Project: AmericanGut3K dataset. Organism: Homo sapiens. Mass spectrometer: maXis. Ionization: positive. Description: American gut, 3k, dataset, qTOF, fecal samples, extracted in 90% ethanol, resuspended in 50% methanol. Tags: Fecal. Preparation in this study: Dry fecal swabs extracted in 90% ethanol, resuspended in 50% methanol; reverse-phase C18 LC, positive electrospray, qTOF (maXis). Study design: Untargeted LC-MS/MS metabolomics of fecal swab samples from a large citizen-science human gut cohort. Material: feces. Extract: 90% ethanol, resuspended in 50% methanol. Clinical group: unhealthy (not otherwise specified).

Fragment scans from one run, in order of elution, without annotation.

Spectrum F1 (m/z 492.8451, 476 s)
85.101=4
89.061=10
95.091=2
111.076=3
123.112=2
133.085=16
155.144=2
166.090=3
177.112=6
188.111=3
221.142=5
239.158=3
254.140=2
267.269=3
311.210=3
311.295=100
312.251=3
312.300=23
351.203=4
481.184=2
484.831=4
492.845=3

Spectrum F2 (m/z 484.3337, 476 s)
85.105=4
89.061=14
95.085=2
133.085=9
144.078=3
166.092=4
177.113=3
188.108=5
210.114=2
219.119=3
249.257=4
267.269=6
311.294=100
312.297=22
313.306=3
327.201=2
377.212=2
464.401=2
481.352=4

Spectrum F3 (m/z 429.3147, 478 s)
81.074=8
83.083=5
85.103=11
89.061=24
95.083=7
96.089=4
109.103=4
110.105=4
112.120=4
131.073=11
133.086=36
144.136=4
155.097=7
166.096=6
177.112=12
189.081=4
191.177=4
197.159=4
219.122=5
221.121=5
265.158=7
267.096=4
267.268=15
311.294=100
312.302=28
381.270=4
426.786=7
427.305=7

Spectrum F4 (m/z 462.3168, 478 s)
89.057=15
90.065=12
95.089=21
97.100=18
105.062=8
127.035=11
133.091=10
135.078=8
135.112=7
137.093=6
137.131=19
149.111=7
232.140=12
262.115=7
267.263=8
268.272=13
283.170=8
283.973=8
299.264=11
311.297=100
312.268=6
312.301=40
313.320=12
314.313=9
343.334=6
429.238=11
445.382=6
459.264=8

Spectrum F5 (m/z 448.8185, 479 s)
81.075=11
87.046=9
89.061=15
111.125=10
113.096=6
123.116=7
133.088=20
174.075=8
183.178=7
184.182=15
189.052=9
228.206=7
241.119=14
249.254=8
267.260=6
297.287=10
298.287=14
303.328=10
311.296=100
312.297=30
313.298=7
331.251=8
333.189=11
400.041=7
445.796=12
446.323=5
447.254=8

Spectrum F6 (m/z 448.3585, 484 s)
119.066=8
123.096=5
123.979=5
165.074=4
183.173=5
223.095=6
281.151=7
288.744=6
301.101=9
309.356=9
311.241=15
311.295=100
312.304=55
313.301=4
334.113=5
362.765=8
431.318=5
431.352=5
446.380=6

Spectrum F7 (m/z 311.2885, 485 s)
85.106=42
95.085=100
97.067=25
109.105=33
132.071=31
169.164=54
200.061=54
202.868=25
240.143=36
246.955=42
251.037=33
254.811=29
268.298=28
270.275=28
302.830=29
309.298=31

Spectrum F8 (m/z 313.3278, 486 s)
109.100=2
311.295=100

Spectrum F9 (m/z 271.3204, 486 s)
84.081=62
119.086=100
175.146=55
204.036=92
253.220=72

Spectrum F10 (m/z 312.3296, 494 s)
83.083=61
139.109=73
145.142=67
207.178=100
270.272=70
270.895=76
271.280=67
308.356=76

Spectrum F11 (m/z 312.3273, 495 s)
109.103=3
187.150=2
220.889=3
221.227=4
243.054=3
257.231=4
269.156=4
270.281=10
274.875=4
280.903=5
309.787=4
310.313=8
312.329=100

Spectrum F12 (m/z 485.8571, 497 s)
102.071=4
124.084=3
141.166=2
146.098=6
166.060=3
177.112=5
178.116=4
221.142=6
249.133=5
311.295=5
325.312=4
351.203=5
358.765=4
377.219=4
402.798=5
406.392=3
431.654=3
475.870=2
481.801=3
482.361=5
483.368=100
483.431=4
484.312=3

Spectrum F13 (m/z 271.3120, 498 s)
85.102=100
104.041=68
117.074=46
135.005=45
163.147=29
230.122=34
257.927=39
269.067=63

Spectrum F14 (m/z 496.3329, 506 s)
85.046=11
87.044=6
95.084=6
98.986=58
116.997=8
117.056=9
133.085=10
145.104=13
190.907=12
233.176=7
242.278=9
255.218=10
267.183=9
296.133=7
425.310=7
433.341=22
437.357=6
449.334=7
457.252=8
467.371=5
493.231=7
493.541=12
494.359=6
494.561=100

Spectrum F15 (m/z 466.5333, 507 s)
111.117=8
123.076=9
132.090=6
135.081=8
138.909=9
140.074=6
163.146=8
183.173=7
184.892=6
199.170=10
207.135=5
224.057=6
235.178=4
239.147=7
242.291=8
245.186=5
283.265=12
309.224=5
330.179=5
341.290=5
399.335=9
400.749=8
449.383=8
463.510=6
464.389=6
464.490=8
466.539=100

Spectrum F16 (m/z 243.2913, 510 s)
85.101=80
124.118=23
150.134=17
243.288=100

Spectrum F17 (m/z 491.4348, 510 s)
85.104=4
87.044=8
89.061=13
98.988=15
108.059=7
117.048=9
133.088=18
134.093=7
177.111=19
214.086=7
219.076=6
224.123=6
239.149=11
245.161=4
255.234=7
285.190=8
311.296=100
312.304=26
321.123=7
341.325=5
385.377=6
405.401=8
471.285=6
475.455=5
488.329=15
488.375=4
489.326=9
491.436=31

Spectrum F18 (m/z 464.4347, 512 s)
81.072=12
89.061=12
98.985=13
111.079=10
111.118=14
117.049=10
117.090=11
133.087=32
139.070=9
161.130=12
183.184=16
195.123=32
201.109=13
223.064=9
225.042=20
227.204=18
237.163=10
239.146=19
242.281=10
248.986=10
268.258=12
311.301=35
312.270=10
313.308=11
323.286=12
357.013=10
447.403=100
448.397=30

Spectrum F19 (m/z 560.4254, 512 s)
81.065=3
83.090=4
87.045=4
97.104=3
115.076=5
115.113=18
117.062=3
117.090=17
118.096=4
155.013=4
160.118=4
173.157=10
175.134=9
199.134=5
233.177=7
241.215=3
281.300=4
283.265=6
311.297=5
312.286=5
339.321=4
349.261=3
396.271=3
443.355=4
519.005=4
555.386=3
557.440=100
558.442=50

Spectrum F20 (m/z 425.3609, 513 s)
86.059=11
109.100=8
115.076=11
153.070=11
169.046=10
175.118=11
203.126=10
254.069=8
256.084=7
308.333=8
337.319=6
407.327=13
425.358=100

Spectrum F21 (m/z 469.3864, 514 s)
117.089=2
128.018=4
135.116=5
137.007=3
177.110=4
191.112=3
208.069=3
276.243=3
283.157=2
298.137=2
299.257=4
416.303=3
445.351=3
449.385=2
450.418=3
466.299=4
466.450=5
466.538=34
467.270=5
467.331=47
467.430=2
467.461=2
467.537=27
469.385=100

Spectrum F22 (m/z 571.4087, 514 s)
115.111=29
116.117=8
117.072=7
117.088=19
144.109=8
173.152=27
178.114=7
185.132=23
214.159=25
241.217=7
255.159=7
261.135=7
269.714=7
272.202=13
275.111=9
283.277=8
311.240=7
336.223=7
347.279=12
369.265=7
371.321=7
553.447=8
561.412=8
568.367=11
568.408=12
569.045=7
569.288=8
569.403=100

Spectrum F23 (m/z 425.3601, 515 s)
149.046=4
170.088=6
171.011=6
175.136=5
223.058=6
267.177=4
271.252=6
326.267=5
367.339=5
423.311=8
425.357=100

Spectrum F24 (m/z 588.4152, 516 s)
89.057=9
97.102=11
116.995=7
117.091=12
129.058=8
133.083=7
145.099=8
159.107=12
177.112=7
179.184=10
227.202=100
228.205=22
229.211=11
255.229=15
273.192=7
311.295=12
345.367=10
347.348=9
397.241=7
417.267=8
566.387=9
571.493=8
572.457=7
580.762=10
584.921=7
585.391=7
585.448=19
586.431=24

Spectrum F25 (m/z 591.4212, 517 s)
87.046=6
89.060=5
109.099=5
117.090=10
133.085=9
141.131=5
161.127=10
163.151=7
173.147=6
219.124=5
225.194=6
227.202=100
228.211=10
247.157=5
255.228=10
256.236=7
309.296=6
310.314=11
311.293=8
311.310=13
313.164=5
588.244=6
588.392=23
588.888=56
589.190=8
589.396=27
589.680=6
591.418=37

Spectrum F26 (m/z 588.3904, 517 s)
87.045=5
89.062=5
99.083=4
117.087=7
121.102=5
131.069=3
133.088=6
183.175=6
190.903=3
198.155=3
199.129=4
199.167=4
200.169=3
227.201=100
228.204=13
255.237=6
265.166=3
268.703=3
283.274=3
309.284=3
310.286=3
514.798=3
585.394=8
585.871=4
585.918=13
586.046=6
586.403=14
588.389=56

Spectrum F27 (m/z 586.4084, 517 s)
81.070=4
89.058=4
97.104=5
99.081=4
102.071=5
117.090=6
133.089=4
146.094=5
175.133=5
177.165=5
193.202=4
199.168=11
227.201=100
228.207=28
243.152=5
272.178=5
287.188=4
292.077=4
329.317=4
359.405=4
367.737=5
457.062=5
481.298=5
492.473=4
578.649=5
582.895=4
583.426=4
583.931=5

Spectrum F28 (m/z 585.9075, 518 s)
81.069=4
83.088=8
88.048=5
95.088=5
109.103=4
133.087=16
155.148=5
161.101=5
177.111=8
183.179=8
199.142=6
215.042=7
223.134=5
227.087=5
227.201=100
228.207=33
229.205=6
255.232=6
293.204=4
301.203=6
311.295=10
345.227=6
363.754=5
548.463=5
582.419=5
583.459=5
583.890=4
585.909=18

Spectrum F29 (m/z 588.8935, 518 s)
89.060=18
93.073=5
117.092=12
130.084=5
183.197=7
199.134=9
199.170=7
227.203=100
228.203=15
229.209=8
231.212=7
255.237=22
271.221=7
283.263=7
290.227=5
309.192=6
323.202=11
327.345=5
359.277=6
485.370=7
551.329=6
568.043=6
585.319=6
585.416=8
585.903=29
586.414=9
586.925=8
588.886=76

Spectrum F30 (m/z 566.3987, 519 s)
85.067=9
86.098=8
89.064=11
99.081=9
117.088=13
159.100=10
171.155=7
174.151=14
177.114=21
191.797=9
199.171=26
205.791=9
227.201=100
228.204=36
255.150=8
255.230=9
279.137=8
282.279=37
283.281=19
284.274=8
310.301=12
311.285=8
316.141=7
327.344=11
536.487=10
548.328=8
563.340=10
563.368=10

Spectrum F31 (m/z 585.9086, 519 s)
85.097=6
89.062=19
95.087=5
113.134=6
171.139=9
175.106=5
187.070=6
199.171=6
225.187=5
227.168=7
227.199=100
228.207=12
255.240=12
281.193=5
283.254=5
311.295=11
312.314=6
323.216=6
389.247=7
434.313=5
441.332=5
442.229=6
557.363=5
558.013=6
580.483=5
583.383=5
583.429=18
585.906=37

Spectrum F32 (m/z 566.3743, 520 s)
81.027=5
87.047=5
98.983=5
131.037=5
131.084=5
144.104=5
153.090=5
173.147=5
177.113=5
183.178=10
227.201=91
228.206=15
229.140=11
233.174=8
239.005=5
282.284=11
299.037=5
310.313=24
354.330=5
402.911=5
416.316=5
556.256=5
563.358=5
563.416=7
563.916=8
564.324=8
564.404=6
566.376=100

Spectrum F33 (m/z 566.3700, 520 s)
89.061=7
159.113=4
163.146=5
177.114=5
183.177=13
184.183=4
185.132=5
199.169=6
227.202=40
229.212=4
271.204=4
281.297=8
282.281=13
283.276=4
300.309=6
309.281=4
309.326=6
310.312=13
311.311=4
327.322=4
377.225=4
465.184=4
518.327=4
563.394=9
563.893=7
564.392=12
564.869=6
566.374=100

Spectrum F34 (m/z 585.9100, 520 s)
85.101=12
87.046=5
97.100=6
98.108=5
113.059=7
117.092=9
135.101=5
164.883=7
171.118=5
171.143=5
199.136=12
227.170=6
227.201=100
228.203=12
255.231=9
257.095=6
283.269=5
301.699=6
309.273=5
310.989=4
346.225=5
423.684=7
457.298=6
463.423=7
508.556=5
524.251=5
583.435=9
585.903=47

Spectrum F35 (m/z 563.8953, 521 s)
85.104=4
87.044=4
99.120=4
108.080=4
131.075=6
179.108=3
193.182=3
214.155=4
227.203=100
228.208=6
229.198=6
255.234=5
257.137=4
258.177=4
281.299=6
282.287=5
283.270=5
286.189=4
299.303=8
305.224=4
310.315=10
311.152=4
345.230=10
403.308=4
517.325=3
561.318=16
562.319=7
563.903=19

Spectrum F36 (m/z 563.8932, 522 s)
81.070=5
87.046=6
117.073=6
117.095=6
132.102=5
135.118=7
140.067=5
161.065=5
186.142=5
212.155=6
227.202=100
228.204=7
238.012=5
255.232=9
256.244=7
282.285=7
305.258=6
310.314=20
315.811=7
323.219=7
327.340=6
381.767=5
477.286=5
541.361=6
543.470=5
560.520=10
561.332=29
562.326=9

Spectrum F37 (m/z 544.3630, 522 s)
87.038=6
90.973=8
135.103=7
161.106=11
161.134=6
173.147=8
183.151=6
184.175=4
191.173=5
221.143=8
222.100=7
227.205=67
228.206=15
231.203=5
244.160=4
273.189=7
342.268=6
349.264=6
359.302=7
374.096=7
479.235=5
535.366=7
541.377=11
541.447=12
544.358=100

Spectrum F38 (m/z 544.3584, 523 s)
85.104=6
87.046=9
99.079=5
117.092=11
135.118=5
187.116=6
190.899=5
199.975=5
204.135=5
227.201=47
228.201=5
232.180=6
241.889=4
255.233=5
282.930=4
290.097=6
290.204=5
398.252=5
484.366=6
506.424=5
523.462=3
525.362=7
539.989=5
541.389=9
541.896=7
542.383=16
542.570=3
544.358=100

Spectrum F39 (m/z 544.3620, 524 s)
86.022=6
115.074=4
131.070=8
133.079=6
166.164=9
177.120=7
186.128=5
227.203=47
228.209=11
248.164=6
265.154=9
285.126=6
311.257=4
313.212=6
345.221=5
377.243=4
377.312=4
379.349=9
384.733=6
400.016=4
486.276=5
505.679=4
508.416=5
541.369=8
541.515=4
541.875=6
542.371=19
544.362=100

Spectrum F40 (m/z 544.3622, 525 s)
81.032=8
109.102=10
138.067=8
171.132=6
175.133=11
180.106=7
183.154=5
194.107=6
200.165=8
227.194=21
233.180=5
238.006=5
255.221=5
285.278=10
301.251=8
323.214=7
373.236=10
386.384=5
393.219=9
429.993=8
441.319=5
479.304=7
500.527=7
525.402=7
541.133=5
541.383=15
541.513=5
544.361=100

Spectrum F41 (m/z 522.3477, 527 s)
102.067=48
103.036=42
133.087=26
183.180=28
191.910=54
199.953=31
203.187=42
221.131=33
227.203=36
228.210=27
247.244=40
256.233=35
265.164=41
283.265=100
320.330=32
329.191=33
345.203=33
345.353=36
371.220=44
465.383=31
493.023=30
495.831=28
503.433=37
508.148=27
517.875=41
519.250=35
520.575=44
522.341=65

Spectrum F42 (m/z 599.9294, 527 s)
87.045=3
101.099=6
115.113=5
117.091=8
135.892=3
145.082=2
173.156=11
175.102=2
175.135=10
185.130=6
203.180=4
214.157=2
227.198=5
233.172=2
248.170=2
269.709=2
291.239=3
301.099=2
324.223=2
329.230=2
405.325=3
429.275=5
465.363=3
574.425=3
581.502=2
588.399=3
597.432=100
598.338=3

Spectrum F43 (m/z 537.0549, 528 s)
81.032=6
87.046=7
100.078=8
108.086=6
115.077=9
117.091=30
132.103=7
133.085=7
181.193=7
184.932=6
233.177=21
255.233=10
268.983=5
281.298=29
282.279=100
283.289=8
284.273=7
299.304=19
299.732=9
311.295=11
357.240=7
359.033=7
417.222=6
417.372=6
419.240=6
468.810=8
497.256=6
535.324=7

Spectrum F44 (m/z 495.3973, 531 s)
87.042=14
98.984=100
115.076=10
116.995=10
153.005=12
157.124=9
203.129=6
255.241=11
267.175=23
267.227=11
268.268=10
270.309=10
283.262=7
285.180=7
289.128=10
329.031=6
385.184=9
403.824=7
407.208=8
419.241=8
424.196=10
433.344=7
435.306=10
435.357=25
453.329=14
479.431=10
492.509=8
493.221=8

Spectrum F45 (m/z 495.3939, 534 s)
87.045=14
95.013=4
98.984=100
113.136=7
171.131=5
175.140=7
182.112=6
221.120=5
234.232=7
253.042=5
267.176=20
284.187=7
286.187=6
289.152=7
309.107=6
361.142=4
435.356=11
436.365=12
442.832=6
457.344=18
466.366=5
475.392=5
480.395=6
492.491=5
493.183=6
493.223=16

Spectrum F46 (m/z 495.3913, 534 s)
98.984=100
115.080=5
116.992=3
155.015=5
225.186=4
255.187=6
255.230=5
267.170=23
268.177=4
283.179=12
309.108=4
310.877=6
359.379=4
415.310=7
435.362=25
436.364=9
453.102=4
453.329=6
454.346=7
457.289=6
457.348=15
458.343=5
465.237=4
492.518=5
493.224=10
493.378=4
493.507=9
493.544=4

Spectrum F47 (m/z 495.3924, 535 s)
83.085=4
87.046=8
98.985=100
116.999=9
123.079=3
203.130=3
233.228=4
264.265=3
267.170=41
269.176=3
283.176=2
393.358=3
435.360=14
436.338=7
436.371=6
451.963=3
457.333=6
458.329=3
477.292=4
481.427=3
493.295=5
493.560=4

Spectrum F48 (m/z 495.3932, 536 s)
79.053=4
87.044=16
89.061=5
98.984=100
100.989=3
116.993=6
137.099=5
155.009=5
177.109=5
177.165=4
183.175=3
251.192=3
267.134=4
267.169=36
283.190=4
311.301=7
435.290=3
435.364=42
435.893=2
436.364=13
438.363=3
439.344=4
440.853=3
457.339=5
465.376=3
475.403=6
493.226=7
493.551=12

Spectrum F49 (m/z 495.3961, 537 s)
98.985=100
116.995=7
127.114=6
232.973=5
242.294=7
252.053=8
264.014=6
267.175=40
269.174=6
283.169=5
289.277=6
435.359=21
453.348=4
455.313=4
457.242=3
457.328=7
463.368=5
492.570=5
493.016=3
493.233=5
493.513=4
493.566=4
493.595=7

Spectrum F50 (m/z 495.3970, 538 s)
80.975=4
83.999=5
98.985=100
99.081=3
116.995=3
121.015=2
137.103=5
151.147=3
155.011=3
230.150=3
236.250=3
267.177=7
268.173=2
283.169=6
302.828=3
433.354=5
435.049=2
435.357=20
436.366=8
437.364=4
457.346=9
465.371=3
467.353=2
491.466=2

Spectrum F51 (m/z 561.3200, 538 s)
80.899=2
101.096=2
124.087=5
125.081=2
186.128=6
215.145=5
233.172=3
266.130=2
281.295=13
282.280=77
290.812=3
299.307=9
309.234=2
309.322=13
310.312=100
311.317=2
327.311=2
327.343=12
328.339=2
389.296=2
467.321=3
515.329=3
555.378=2
559.372=18
559.526=4
561.325=11
